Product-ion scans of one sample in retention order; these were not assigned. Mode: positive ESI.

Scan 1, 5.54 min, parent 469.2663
1) 293.155 1000
2) 263.145 668
3) 381.206 468
4) 265.159 286
5) 294.158 224
6) 251.144 207
7) 275.145 166
8) 311.165 160
9) 247.149 146
10) 351.195 140
11) 264.147 127
12) 281.155 121
13) 382.209 111
14) 223.149 109
15) 221.134 95
16) 235.149 93
17) 173.097 88
18) 469.260 80
19) 233.134 75
20) 219.118 73
21) 107.049 70
22) 283.171 53
23) 249.128 51
24) 253.159 49
25) 248.120 49
26) 248.151 43
27) 249.163 43
28) 252.148 43

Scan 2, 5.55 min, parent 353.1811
1) 293.155 1000
2) 263.144 731
3) 265.159 621
4) 235.149 421
5) 251.145 392
6) 294.157 180
7) 223.150 177
8) 225.127 174
9) 311.165 168
10) 264.146 165
11) 221.133 144
12) 247.151 142
13) 131.086 123
14) 248.124 119
15) 223.114 104
16) 275.145 102
17) 281.155 102
18) 266.162 98
19) 283.171 93
20) 236.154 91
21) 245.133 87
22) 252.148 83
23) 222.141 80
24) 195.118 80
25) 181.102 73
26) 249.125 69
27) 221.093 64
28) 236.122 63

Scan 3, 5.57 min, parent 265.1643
1) 265.161 1000
2) 223.150 299
3) 221.133 230
4) 222.138 169
5) 181.100 112
6) 195.120 107
7) 193.104 97
8) 207.119 83
9) 237.164 73
10) 209.103 62
11) 247.149 61
12) 224.148 51
13) 223.111 50
14) 248.150 46
15) 235.145 43
16) 157.102 39
17) 183.118 36
18) 205.104 36
19) 173.094 32
20) 169.101 32
21) 131.080 31
22) 232.129 28
23) 182.110 28
24) 249.128 27
25) 143.084 26
26) 180.086 25
27) 236.153 25
28) 185.095 24

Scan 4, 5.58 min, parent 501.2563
1) 265.158 1000
2) 235.149 904
3) 293.153 763
4) 263.145 624
5) 283.173 365
6) 311.166 302
7) 251.144 259
8) 223.150 248
9) 173.097 233
10) 247.149 230
11) 281.156 221
12) 253.159 219
13) 236.151 200
14) 294.161 188
15) 353.174 181
16) 157.103 167
17) 221.134 165
18) 266.163 144
19) 353.211 134
20) 264.146 129
21) 381.208 125
22) 284.172 109
23) 441.225 97
24) 223.113 94
25) 237.164 88
26) 181.101 83
27) 195.121 79
28) 225.126 76

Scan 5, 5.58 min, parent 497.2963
1) 313.181 1000
2) 295.170 375
3) 314.186 211
4) 267.176 142
5) 251.142 120
6) 296.174 96
7) 285.185 82
8) 193.089 72
9) 277.159 72
10) 225.129 71
11) 149.096 58
12) 121.100 50
13) 211.114 48
14) 207.118 46
15) 249.166 45
16) 331.191 43

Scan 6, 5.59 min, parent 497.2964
1) 497.290 1000
2) 313.180 958
3) 295.169 391
4) 314.184 233
5) 267.175 168
6) 149.096 88
7) 193.091 87
8) 225.128 87
9) 296.173 83
10) 251.144 81
11) 331.190 74
12) 249.166 71
13) 285.187 67
14) 211.114 54
15) 175.075 54
16) 121.103 51
17) 277.160 47
18) 239.108 44
19) 253.160 44
20) 159.085 43
21) 239.142 41
22) 265.162 40

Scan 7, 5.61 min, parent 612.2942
1) 551.258 1000
2) 293.153 270
3) 294.158 249
4) 263.145 240
5) 265.155 239
6) 552.263 215
7) 295.162 199
8) 266.164 192
9) 264.147 164
10) 173.097 144
11) 251.144 121
12) 267.166 117
13) 296.169 107
14) 235.147 101
15) 223.149 90
16) 383.210 85
17) 236.154 83
18) 553.260 83
19) 247.145 82
20) 252.148 81
21) 491.242 77
22) 284.173 77
23) 523.226 71
24) 313.174 70
25) 314.175 67
26) 297.167 64
27) 222.141 63
28) 181.100 63

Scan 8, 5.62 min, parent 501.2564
1) 293.154 1000
2) 235.149 941
3) 265.159 917
4) 263.143 671
5) 283.171 465
6) 253.160 326
7) 311.165 304
8) 247.148 279
9) 381.204 265
10) 223.147 254
11) 251.144 238
12) 294.158 231
13) 236.153 223
14) 266.164 198
15) 173.097 198
16) 353.177 175
17) 441.221 171
18) 264.147 160
19) 275.143 150
20) 237.164 142
21) 353.211 135
22) 157.102 134
23) 281.152 133
24) 165.090 111
25) 221.134 107
26) 207.122 107
27) 499.297 102
28) 225.128 98

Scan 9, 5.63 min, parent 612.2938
1) 551.260 1000
2) 552.262 430
3) 265.154 430
4) 295.164 332
5) 293.153 320
6) 294.156 302
7) 263.144 279
8) 267.166 269
9) 296.167 261
10) 264.145 236
11) 266.158 236
12) 235.148 210
13) 311.165 198
14) 312.167 179
15) 222.135 147
16) 251.140 145
17) 224.151 118
18) 491.236 115
19) 275.144 111
20) 253.152 107
21) 251.165 105
22) 283.167 103
23) 237.160 102
24) 247.152 100
25) 284.174 99
26) 353.185 97
27) 221.133 95
28) 252.148 94

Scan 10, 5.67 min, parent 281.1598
1) 263.141 1000
2) 253.160 560
3) 223.115 521
4) 145.062 447
5) 221.135 280
6) 238.131 237
7) 239.146 224
8) 201.090 222
9) 225.132 222
10) 156.087 216
11) 265.141 216
12) 185.100 192
13) 149.027 188
14) 171.083 186
15) 211.114 179
16) 163.073 177
17) 146.068 175
18) 180.090 175
19) 264.145 167
20) 107.050 156
21) 248.121 156
22) 131.082 150
23) 169.097 143
24) 219.116 137
25) 193.100 135
26) 207.117 135
27) 174.102 128
28) 107.084 126

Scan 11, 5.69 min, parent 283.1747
1) 283.172 1000
2) 223.149 659
3) 161.101 453
4) 254.163 404
5) 195.116 388
6) 123.080 370
7) 247.156 354
8) 224.116 315
9) 255.171 302
10) 197.101 263
11) 181.102 253
12) 111.082 250
13) 95.082 247
14) 237.159 247
15) 223.109 219
16) 265.152 216
17) 159.082 206
18) 228.147 203
19) 183.119 201
20) 130.066 190
21) 138.093 188
22) 178.183 182
23) 157.066 172
24) 264.156 167
25) 116.057 159
26) 168.093 159
27) 240.115 159
28) 145.079 156

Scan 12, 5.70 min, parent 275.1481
1) 233.141 1000
2) 257.131 739
3) 247.142 472
4) 246.147 369
5) 85.100 266
6) 181.103 262
7) 273.153 243
8) 260.125 234
9) 261.161 210
10) 213.224 159
11) 206.120 149
12) 231.117 149
13) 234.134 149
14) 247.239 126
15) 245.125 117
16) 123.081 89

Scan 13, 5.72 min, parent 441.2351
1) 293.155 1000
2) 263.144 433
3) 265.160 432
4) 353.175 280
5) 251.144 246
6) 311.165 232
7) 294.157 203
8) 173.097 179
9) 235.149 160
10) 223.149 151
11) 381.206 139
12) 247.148 127
13) 221.133 121
14) 275.143 112
15) 281.154 108
16) 283.170 98
17) 264.147 94
18) 266.162 82
19) 354.179 73
20) 245.134 57
21) 222.141 49
22) 233.133 47
23) 323.164 45
24) 223.112 45
25) 131.086 44
26) 312.167 42
27) 219.117 41

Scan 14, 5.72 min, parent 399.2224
1) 311.163 1000
2) 281.154 725
3) 283.170 367
4) 293.157 286
5) 265.159 282
6) 235.147 217
7) 263.138 216
8) 181.052 187
9) 282.165 177
10) 145.067 140
11) 187.116 137
12) 223.109 136
13) 223.147 135
14) 181.074 112
15) 173.093 107
16) 264.148 107
17) 194.107 103
18) 241.171 101
19) 312.179 100
20) 175.112 97
21) 195.114 92
22) 249.127 92
23) 275.146 82
24) 181.107 79
25) 253.155 79
26) 239.099 77
27) 241.163 76
28) 199.058 74

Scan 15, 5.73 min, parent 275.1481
1) 247.149 1000
2) 232.121 647
3) 233.129 418
4) 106.079 329
5) 89.055 241
6) 205.923 233
7) 233.094 229
8) 143.086 225
9) 246.112 225
10) 258.144 221
11) 159.118 213
12) 260.116 205
13) 231.117 201
14) 257.135 201
15) 176.043 197
16) 107.068 185
17) 219.078 181
18) 206.106 173
19) 155.082 153
20) 218.102 145
21) 259.112 145
22) 106.093 96
23) 218.804 76

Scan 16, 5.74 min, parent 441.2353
1) 293.155 1000
2) 265.160 466
3) 263.144 463
4) 353.175 301
5) 311.165 247
6) 251.144 235
7) 294.158 232
8) 173.097 161
9) 235.149 158
10) 381.207 147
11) 223.149 139
12) 281.154 130
13) 247.149 127
14) 275.144 121
15) 221.133 102
16) 283.169 101
17) 264.147 94
18) 266.163 83
19) 354.179 64
20) 233.133 52
21) 312.168 51
22) 245.133 50
23) 323.164 50
24) 131.086 48
25) 252.147 47
26) 253.159 44
27) 223.113 43
28) 250.136 42

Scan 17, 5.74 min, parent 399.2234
1) 311.165 1000
2) 281.153 570
3) 263.143 269
4) 265.162 260
5) 283.167 212
6) 131.086 197
7) 255.171 193
8) 253.157 161
9) 235.149 159
10) 312.171 159
11) 282.156 137
12) 251.147 134
13) 223.110 119
14) 237.166 114
15) 181.051 110
16) 223.149 107
17) 119.085 98
18) 241.125 97
19) 239.141 90
20) 195.114 87
21) 299.159 86
22) 329.172 85
23) 236.151 82
24) 173.095 81
25) 221.136 81
26) 175.107 79
27) 157.061 72
28) 181.103 71

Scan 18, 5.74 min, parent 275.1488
1) 231.118 1000
2) 233.129 792
3) 247.147 589
4) 232.126 512
5) 205.098 483
6) 247.067 305
7) 83.007 258
8) 151.080 246
9) 218.105 242
10) 195.089 220
11) 218.125 220
12) 100.079 199
13) 233.106 195
14) 257.129 191
15) 259.141 191
16) 203.095 186
17) 228.077 186
18) 167.092 165
19) 260.128 165
20) 217.102 127

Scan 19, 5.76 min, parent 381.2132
1) 263.144 1000
2) 293.154 980
3) 235.149 302
4) 265.158 292
5) 251.143 242
6) 294.157 211
7) 264.147 209
8) 221.133 128
9) 223.148 102
10) 248.120 98
11) 363.309 92
12) 311.164 86
13) 275.143 79
14) 195.122 76
15) 247.149 73
16) 281.154 70
17) 131.085 62
18) 236.151 61
19) 233.133 58
20) 266.163 57
21) 193.103 51
22) 245.132 48
23) 249.126 44
24) 252.146 41
25) 220.125 41

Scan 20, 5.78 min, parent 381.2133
1) 263.144 1000
2) 293.154 988
3) 265.158 332
4) 235.149 282
5) 251.143 258
6) 294.157 209
7) 264.147 192
8) 221.134 119
9) 248.122 116
10) 363.310 107
11) 223.149 104
12) 195.123 93
13) 311.163 91
14) 275.145 89
15) 247.148 83
16) 281.155 82
17) 131.086 64
18) 233.134 58
19) 266.164 58
20) 236.151 52
21) 252.147 52
22) 245.132 44

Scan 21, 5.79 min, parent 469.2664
1) 293.154 1000
2) 263.144 623
3) 381.206 448
4) 265.159 336
5) 294.157 237
6) 251.144 216
7) 247.149 177
8) 275.143 173
9) 311.164 171
10) 281.154 145
11) 382.209 135
12) 264.148 134
13) 351.193 129
14) 173.096 98
15) 223.149 91
16) 219.117 85
17) 235.149 84
18) 221.133 80
19) 107.049 79
20) 233.132 75
21) 266.163 70
22) 249.125 48
23) 253.158 46
24) 252.145 46
25) 237.128 42
26) 283.171 41

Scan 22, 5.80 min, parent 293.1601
1) 219.118 1000
2) 263.144 730
3) 251.142 521
4) 265.158 497
5) 275.143 437
6) 220.122 359
7) 221.134 297
8) 248.120 283
9) 247.148 267
10) 223.149 267
11) 233.134 255
12) 264.147 200
13) 237.126 191
14) 235.149 177
15) 235.113 171
16) 131.086 151
17) 205.102 149
18) 222.140 149
19) 193.103 140
20) 249.127 136
21) 181.103 131
22) 245.132 128
23) 218.111 126
24) 250.135 124
25) 236.119 116
26) 261.128 104
27) 204.093 102
28) 195.119 95

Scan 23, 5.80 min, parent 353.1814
1) 293.154 1000
2) 263.143 829
3) 265.158 606
4) 235.149 473
5) 251.144 469
6) 294.157 244
7) 264.147 226
8) 221.135 166
9) 311.163 143
10) 131.086 141
11) 223.150 131
12) 248.121 130
13) 236.153 130
14) 247.150 125
15) 275.140 113
16) 181.103 110
17) 266.163 106
18) 223.114 105
19) 225.131 101
20) 245.130 100
21) 222.138 96
22) 233.132 96
23) 207.120 78
24) 252.147 78
25) 235.112 75
26) 220.123 73
27) 281.154 72
28) 143.087 70

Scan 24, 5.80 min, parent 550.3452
1) 297.185 1000
2) 269.189 533
3) 279.174 532
4) 209.133 488
5) 251.180 446
6) 161.133 435
7) 315.196 388
8) 385.235 287
9) 298.190 277
10) 227.142 258
11) 473.289 205
12) 255.139 191
13) 533.305 171
14) 237.130 153
15) 173.097 128
16) 280.180 114
17) 211.110 103
18) 163.078 99
19) 270.194 94
20) 267.177 88
21) 107.049 88
22) 241.154 87
23) 161.096 84
24) 252.185 82
25) 137.096 78
26) 195.118 77
27) 386.240 73
28) 135.081 73

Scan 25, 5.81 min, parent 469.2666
1) 293.154 1000
2) 263.143 660
3) 381.205 507
4) 265.159 328
5) 294.157 214
6) 251.143 200
7) 275.143 173
8) 247.149 170
9) 311.163 156
10) 281.154 154
11) 382.208 151
12) 351.195 137
13) 264.148 129
14) 223.149 113
15) 221.133 110
16) 173.097 97
17) 107.049 95
18) 235.148 91
19) 233.133 80
20) 219.117 70
21) 266.161 54
22) 249.126 53
23) 253.159 44
24) 248.121 41

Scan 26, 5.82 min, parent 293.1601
1) 219.117 1000
2) 263.142 877
3) 251.143 771
4) 265.160 551
5) 275.146 483
6) 248.120 370
7) 247.147 348
8) 221.134 340
9) 235.149 288
10) 220.122 277
11) 233.133 267
12) 235.114 230
13) 249.127 189
14) 223.147 185
15) 131.085 181
16) 205.106 151
17) 237.128 150
18) 264.147 145
19) 266.164 139
20) 250.136 115
21) 195.116 114
22) 223.115 112
23) 236.124 109
24) 193.102 109
25) 218.109 102
26) 261.131 101
27) 276.147 99
28) 252.149 95

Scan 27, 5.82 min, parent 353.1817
1) 293.154 1000
2) 263.143 928
3) 235.149 581
4) 265.158 483
5) 251.143 420
6) 294.157 277
7) 221.133 182
8) 131.087 161
9) 311.163 157
10) 264.146 156
11) 275.142 143
12) 223.150 136
13) 247.149 120
14) 222.138 115
15) 266.158 114
16) 281.154 106
17) 225.128 104
18) 248.122 104
19) 283.168 101
20) 245.132 91
21) 236.155 89
22) 207.119 80
23) 249.125 79
24) 224.117 71
25) 171.083 71
26) 210.111 64
27) 185.096 64
28) 209.131 59

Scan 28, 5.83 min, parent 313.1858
1) 295.168 1000
2) 267.176 592
3) 123.080 450
4) 225.127 450
5) 253.124 390
6) 207.117 386
7) 199.113 309
8) 197.133 304
9) 296.171 285
10) 171.079 277
11) 217.119 249
12) 211.111 248
13) 123.043 241
14) 163.111 239
15) 277.156 233
16) 159.081 229
17) 285.182 226
18) 249.166 220
19) 157.102 199
20) 145.103 182
21) 183.119 182
22) 173.095 181
23) 107.084 179
24) 121.063 171
25) 143.085 165
26) 209.133 145
27) 195.118 141
28) 131.084 140

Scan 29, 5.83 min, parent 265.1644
1) 223.149 1000
2) 222.140 885
3) 221.132 700
4) 247.151 521
5) 237.171 502
6) 207.115 359
7) 195.113 244
8) 223.111 214
9) 224.148 212
10) 235.148 178
11) 157.100 164
12) 181.100 151
13) 180.096 141
14) 249.123 137
15) 157.083 129
16) 153.073 126
17) 185.096 119
18) 236.155 113
19) 166.078 112
20) 167.092 109
21) 209.134 105
22) 129.069 100
23) 206.104 100
24) 97.067 97
25) 248.167 94
26) 193.100 90
27) 210.098 82
28) 147.078 80

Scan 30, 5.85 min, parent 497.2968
1) 313.180 1000
2) 295.170 331
3) 314.183 210
4) 267.173 144
5) 107.049 97
6) 149.097 94
7) 277.158 79
8) 296.173 78
9) 251.143 78
10) 225.129 77
11) 285.183 75
12) 331.191 63
13) 249.166 61
14) 207.118 60
15) 211.112 60
16) 193.086 53
17) 159.082 48
18) 195.119 46
19) 209.100 44
20) 175.075 43
21) 239.143 43
22) 197.098 41
23) 253.125 40

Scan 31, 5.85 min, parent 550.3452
1) 297.185 1000
2) 279.175 650
3) 269.190 552
4) 251.180 491
5) 315.195 405
6) 209.133 402
7) 161.133 325
8) 298.189 232
9) 385.236 216
10) 227.145 204
11) 105.033 185
12) 280.178 177
13) 533.310 167
14) 473.290 135
15) 237.129 119
16) 270.193 115
17) 173.097 111
18) 252.185 101
19) 161.097 96
20) 316.197 92
21) 225.127 88
22) 211.113 88
23) 213.129 85
24) 107.049 79
25) 175.114 78
26) 173.133 78
27) 211.149 77
28) 223.111 76

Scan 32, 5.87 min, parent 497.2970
1) 313.180 1000
2) 295.169 418
3) 314.183 228
4) 267.174 162
5) 149.097 135
6) 251.144 119
7) 107.049 103
8) 285.186 98
9) 296.172 94
10) 277.157 83
11) 211.111 81
12) 225.128 81
13) 193.088 64
14) 249.164 62
15) 159.081 57
16) 253.124 55
17) 331.193 53
18) 239.142 47
19) 197.098 45
20) 175.076 41
21) 223.111 40

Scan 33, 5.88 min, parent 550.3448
1) 297.185 1000
2) 279.175 708
3) 269.190 594
4) 251.180 532
5) 209.133 442
6) 161.133 340
7) 315.195 312
8) 385.236 248
9) 298.188 210
10) 227.145 164
11) 105.033 159
12) 270.193 142
13) 280.178 123
14) 533.311 120
15) 173.097 117
16) 473.289 116
17) 237.128 113
18) 210.136 111
19) 241.158 108
20) 252.185 96
21) 255.175 90
22) 211.112 85
23) 225.128 78
24) 386.239 74
25) 187.110 73
26) 211.149 73
27) 316.198 72
28) 255.141 71

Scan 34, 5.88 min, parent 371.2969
1) 200.130 1000
2) 182.118 879
3) 242.140 261
4) 164.107 186
5) 136.112 176
6) 155.107 149
7) 312.253 112
8) 183.122 111
9) 201.132 106
10) 354.262 85
11) 137.095 47
12) 180.101 46

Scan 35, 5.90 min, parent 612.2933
1) 551.258 1000
2) 552.263 430
3) 263.143 237
4) 293.152 192
5) 523.228 137
6) 265.161 112
7) 173.098 111
8) 553.266 97
9) 311.162 81
10) 375.156 77
11) 294.160 77
12) 235.149 73
13) 491.238 66
14) 492.240 59
15) 251.144 57
16) 381.204 54
17) 223.147 53
18) 551.333 51
19) 221.130 49
20) 281.153 48
21) 264.144 46
22) 247.148 45
23) 524.234 40

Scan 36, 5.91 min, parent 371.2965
1) 200.129 1000
2) 182.119 824
3) 242.139 279
4) 164.108 234
5) 155.107 217
6) 312.254 190
7) 183.123 162
8) 136.114 129
9) 201.137 72
10) 354.263 69
11) 243.140 55
12) 137.100 41

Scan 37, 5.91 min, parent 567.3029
1) 269.191 1000
2) 297.185 669
3) 279.175 476
4) 251.180 386
5) 270.193 192
6) 105.033 182
7) 357.241 132
8) 298.189 129
9) 237.128 112
10) 427.247 100
11) 189.130 93
12) 280.179 88
13) 239.146 82
14) 315.197 72
15) 385.237 70
16) 209.134 68
17) 135.117 66
18) 367.228 65
19) 255.145 63
20) 295.170 63
21) 223.111 62
22) 428.251 57
23) 157.105 57
24) 252.184 55
25) 195.118 54
26) 163.079 54
27) 419.218 50
28) 241.194 49

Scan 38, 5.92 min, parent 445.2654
1) 269.190 1000
2) 251.180 257
3) 297.184 240
4) 270.193 212
5) 357.243 144
6) 279.174 135
7) 189.127 75
8) 252.181 68
9) 173.133 51
10) 175.111 49
11) 358.246 47
12) 385.235 46
13) 135.117 46
14) 209.132 44
15) 107.049 43
16) 298.192 43

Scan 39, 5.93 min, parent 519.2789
1) 353.172 1000
2) 354.174 210
3) 335.161 105
4) 295.171 82

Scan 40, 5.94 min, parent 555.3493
1) 295.168 1000
2) 267.174 515
3) 313.179 431
4) 296.174 199
5) 277.161 191
6) 239.177 169
7) 268.176 157
8) 227.106 130
9) 269.187 92
10) 149.095 90
11) 225.129 89
12) 355.187 88
13) 189.091 80
14) 237.133 75
15) 373.192 75
16) 285.181 72
17) 175.078 71
18) 211.112 67
19) 249.168 64
20) 255.137 61
21) 239.107 61
22) 187.079 61
23) 357.191 59
24) 171.124 52
25) 253.124 47
26) 213.093 45
27) 295.137 43
28) 171.079 42

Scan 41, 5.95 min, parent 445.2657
1) 269.191 1000
2) 251.180 263
3) 297.185 260
4) 270.194 191
5) 357.241 151
6) 279.175 131
7) 189.128 72
8) 298.190 57
9) 252.183 56
10) 385.234 54
11) 135.116 51
12) 358.245 50
13) 209.135 48
14) 173.133 47

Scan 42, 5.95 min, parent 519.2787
1) 353.172 1000
2) 354.175 193
3) 335.163 61
4) 295.167 46

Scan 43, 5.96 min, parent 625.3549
1) 459.235 1000
2) 163.076 540
3) 460.238 328
4) 295.169 322
5) 265.160 288
6) 267.174 276
7) 223.101 247
8) 175.113 236
9) 293.157 211
10) 283.172 205
11) 311.164 200
12) 225.127 167
13) 371.182 164
14) 195.116 160
15) 237.163 156
16) 133.101 150
17) 253.157 131
18) 251.132 125
19) 203.109 117
20) 313.187 116
21) 253.123 102
22) 125.058 101
23) 102.090 98
24) 251.157 94
25) 294.159 88
26) 266.163 88
27) 225.164 87
28) 263.141 86

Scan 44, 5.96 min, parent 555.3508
1) 295.171 1000
2) 267.173 542
3) 313.178 379
4) 296.172 158
5) 149.100 120
6) 277.160 106
7) 268.179 105
8) 121.102 91
9) 225.125 89
10) 227.107 79
11) 285.184 79
12) 249.163 72
13) 93.068 70
14) 239.178 58
15) 173.059 53
16) 161.058 51
17) 211.110 50
18) 161.097 50
19) 256.140 49
20) 355.196 46
21) 171.120 46
22) 443.257 45
23) 257.120 44
24) 189.089 44
25) 337.180 43
26) 253.128 43
27) 209.132 42
28) 183.131 41

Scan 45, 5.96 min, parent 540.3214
1) 357.187 1000
2) 295.169 679
3) 267.176 262
4) 358.190 251
5) 313.178 231
6) 523.283 223
7) 356.189 187
8) 296.172 134
9) 253.121 108
10) 339.178 98
11) 239.178 90
12) 359.192 74
13) 524.290 70
14) 268.179 65
15) 149.097 63
16) 249.164 63
17) 277.159 62
18) 225.130 61
19) 329.190 50
20) 207.115 47
21) 209.133 44
22) 522.288 42

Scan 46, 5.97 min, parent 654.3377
1) 124.040 1000
2) 175.113 947
3) 265.158 464
4) 295.168 365
5) 173.097 344
6) 277.157 313
7) 418.198 250
8) 249.165 168
9) 253.159 166
10) 239.145 160
11) 247.148 154
12) 506.252 153
13) 443.242 152
14) 383.221 148
15) 88.076 145
16) 106.027 144
17) 235.149 140
18) 524.264 120
19) 176.117 115
20) 223.150 107
21) 266.162 104
22) 296.177 97
23) 197.133 90
24) 237.162 89
25) 233.122 89
26) 267.175 88
27) 436.209 86
28) 400.190 84

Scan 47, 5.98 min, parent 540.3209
1) 357.187 1000
2) 295.169 683
3) 523.284 276
4) 358.190 242
5) 313.179 240
6) 267.175 238
7) 356.190 203
8) 296.172 191
9) 149.098 96
10) 329.191 93
11) 253.123 86
12) 239.180 84
13) 339.174 83
14) 277.157 77
15) 107.049 67
16) 359.182 61
17) 524.286 60
18) 522.282 57
19) 314.184 51
20) 225.129 48
21) 179.088 48
22) 197.133 41
23) 249.164 40

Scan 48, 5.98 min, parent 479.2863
1) 295.170 1000
2) 313.180 752
3) 149.097 732
4) 107.050 440
5) 267.177 367
6) 285.185 205
7) 296.171 194
8) 314.183 176
9) 277.163 164
10) 461.268 158
11) 209.137 102
12) 237.127 101
13) 255.139 88
14) 211.111 77
15) 268.183 77
16) 443.255 75
17) 283.168 71
18) 249.160 70
19) 253.123 65
20) 253.165 61
21) 462.265 57
22) 167.093 56
23) 225.128 56
24) 121.102 56
25) 297.172 56
26) 123.080 53
27) 133.100 50
28) 219.140 47

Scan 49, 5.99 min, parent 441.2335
1) 293.154 1000
2) 295.169 968
3) 265.160 665
4) 253.160 435
5) 267.170 315
6) 133.102 263
7) 263.144 256
8) 263.140 242
9) 195.118 240
10) 223.151 239
11) 251.151 235
12) 266.161 233
13) 268.183 230
14) 353.170 225
15) 235.149 205
16) 88.073 198
17) 237.165 195
18) 221.135 189
19) 311.162 185
20) 247.148 179
21) 313.181 177
22) 355.190 167
23) 283.171 166
24) 237.120 160
25) 281.150 156
26) 181.099 143
27) 276.148 139
28) 285.183 135

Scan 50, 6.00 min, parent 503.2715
1) 295.169 1000
2) 267.176 535
3) 313.179 300
4) 253.158 230
5) 355.189 216
6) 265.158 213
7) 133.101 191
8) 296.171 188
9) 281.189 160
10) 277.156 154
11) 443.241 129
12) 237.164 125
13) 383.221 115
14) 253.128 107
15) 249.166 101
16) 225.128 100
17) 356.194 86
18) 239.143 81
19) 239.181 81
20) 327.199 79
21) 285.186 77
22) 268.177 75
23) 373.197 71
24) 209.132 71
25) 211.113 71
26) 225.165 66
27) 195.117 62
28) 314.179 60

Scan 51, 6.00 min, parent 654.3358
1) 124.039 1000
2) 175.112 995
3) 295.169 463
4) 265.161 370
5) 173.096 279
6) 277.159 264
7) 247.152 245
8) 443.242 203
9) 418.201 190
10) 239.145 188
11) 106.028 160
12) 506.255 146
13) 235.149 137
14) 249.164 126
15) 237.166 126
16) 176.114 107
17) 436.208 106
18) 253.161 101
19) 267.179 98
20) 195.116 97
21) 197.133 94
22) 266.161 91
23) 370.183 82
24) 400.187 75
25) 221.134 71
26) 383.222 70
27) 419.202 70
28) 524.260 68

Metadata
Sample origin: Euphorbia myrsinites
Acquired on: Maxis II q-TOF
Preparation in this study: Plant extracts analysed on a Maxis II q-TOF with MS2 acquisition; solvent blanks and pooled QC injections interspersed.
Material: stem
Dataset: Various plant parts
